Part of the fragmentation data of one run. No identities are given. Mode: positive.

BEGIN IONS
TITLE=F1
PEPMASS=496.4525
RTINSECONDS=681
494.566 100
496.450 17
290.281 12
266.283 8
123.115 8
356.328 8
133.098 6
147.116 6
119.084 6
280.268 5
159.118 5
145.102 5
171.118 5
END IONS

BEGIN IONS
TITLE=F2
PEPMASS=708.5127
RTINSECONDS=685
551.329 100
607.390 72
495.267 62
439.204 41
608.396 35
552.332 32
663.455 28
496.269 25
664.455 14
609.398 10
440.206 8
553.342 5
383.146 5
365.098 5
END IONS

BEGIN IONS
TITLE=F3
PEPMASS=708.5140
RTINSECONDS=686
551.329 100
607.391 80
495.267 69
552.333 41
439.202 34
608.392 28
496.272 28
663.451 24
664.456 13
440.206 12
383.143 9
609.404 7
553.338 7
365.103 6
END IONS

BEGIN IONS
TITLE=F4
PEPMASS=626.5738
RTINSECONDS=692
623.033 100
624.031 39
608.561 12
280.262 10
540.998 9
625.038 8
478.991 7
609.555 7
351.959 6
109.103 5
298.275 5
262.250 5
328.314 5
623.959 5
END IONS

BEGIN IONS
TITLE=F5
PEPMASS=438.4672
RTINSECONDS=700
438.468 100
200.201 8
242.248 5
END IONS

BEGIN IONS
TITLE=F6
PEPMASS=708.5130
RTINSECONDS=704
607.392 100
663.455 92
551.329 91
495.267 68
664.458 45
608.396 43
552.332 33
496.270 23
665.459 10
609.397 10
439.203 10
553.335 7
497.272 4
440.207 3
END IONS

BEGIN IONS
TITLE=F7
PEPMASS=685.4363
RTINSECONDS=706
685.436 100
END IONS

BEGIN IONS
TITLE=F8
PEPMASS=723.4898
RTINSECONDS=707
685.436 100
551.329 99
607.392 98
495.266 77
663.455 75
608.395 42
664.458 35
552.333 33
686.439 32
496.270 23
439.204 13
609.398 9
665.461 7
553.335 7
END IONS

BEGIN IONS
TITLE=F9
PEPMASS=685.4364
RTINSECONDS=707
685.436 100
609.397 1
END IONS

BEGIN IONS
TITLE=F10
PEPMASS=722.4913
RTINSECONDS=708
607.391 100
551.330 93
663.454 79
685.436 76
495.266 72
608.395 42
664.458 37
552.332 36
496.270 24
686.440 21
439.204 12
621.485 9
609.400 9
599.504 7
END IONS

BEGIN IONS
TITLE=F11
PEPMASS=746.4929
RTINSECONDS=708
607.391 100
551.330 83
663.456 70
495.266 53
608.396 39
664.458 34
552.332 33
496.268 18
665.462 10
84.044 9
609.391 9
439.200 7
553.336 6
87.054 6
END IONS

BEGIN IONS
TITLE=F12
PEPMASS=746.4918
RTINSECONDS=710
607.387 100
551.330 84
663.457 73
495.267 57
608.393 35
552.332 31
664.452 29
87.055 13
496.273 12
439.207 11
609.394 10
617.510 10
743.458 9
83.059 7
END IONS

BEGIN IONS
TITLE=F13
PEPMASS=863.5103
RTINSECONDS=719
863.513 100
591.261 46
592.265 19
593.271 3
546.259 1
END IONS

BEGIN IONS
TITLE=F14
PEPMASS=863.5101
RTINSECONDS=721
863.512 100
591.262 58
592.265 22
593.267 4
546.263 2
END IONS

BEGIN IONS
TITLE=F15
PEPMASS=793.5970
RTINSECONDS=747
793.596 100
513.356 16
621.483 5
195.098 4
491.375 4
514.358 3
599.504 2
622.487 2
155.109 2
173.117 2
END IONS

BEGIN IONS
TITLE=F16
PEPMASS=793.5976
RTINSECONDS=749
793.596 100
513.359 19
514.369 6
491.376 6
195.103 5
599.514 5
END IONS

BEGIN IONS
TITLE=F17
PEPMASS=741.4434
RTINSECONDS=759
741.446 100
461.204 40
599.504 21
462.208 13
600.504 11
142.949 5
337.273 4
601.511 4
END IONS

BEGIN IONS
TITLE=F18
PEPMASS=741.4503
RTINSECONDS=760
741.444 100
461.203 34
599.509 24
600.508 12
124.939 9
462.202 7
142.950 4
END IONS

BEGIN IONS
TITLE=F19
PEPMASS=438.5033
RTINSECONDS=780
438.505 100
END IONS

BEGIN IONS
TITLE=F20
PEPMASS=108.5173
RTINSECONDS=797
99.947 100
57.937 34
90.948 28
97.011 28
96.010 27
72.938 19
100.944 15
87.004 13
102.955 13
101.945 12
106.017 10
END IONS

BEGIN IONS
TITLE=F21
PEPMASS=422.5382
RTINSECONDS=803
149.012 100
131.003 48
167.024 42
98.975 15
END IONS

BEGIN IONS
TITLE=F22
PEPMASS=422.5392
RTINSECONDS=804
131.000 100
149.013 100
167.023 93
112.991 35
137.012 24
END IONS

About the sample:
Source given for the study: food metagenome
MS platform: maXis
Extract: ethanol
Material: Carrot_juice
Method: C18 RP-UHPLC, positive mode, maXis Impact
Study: GFOP - Food - Plate8 normalLQ
Accession: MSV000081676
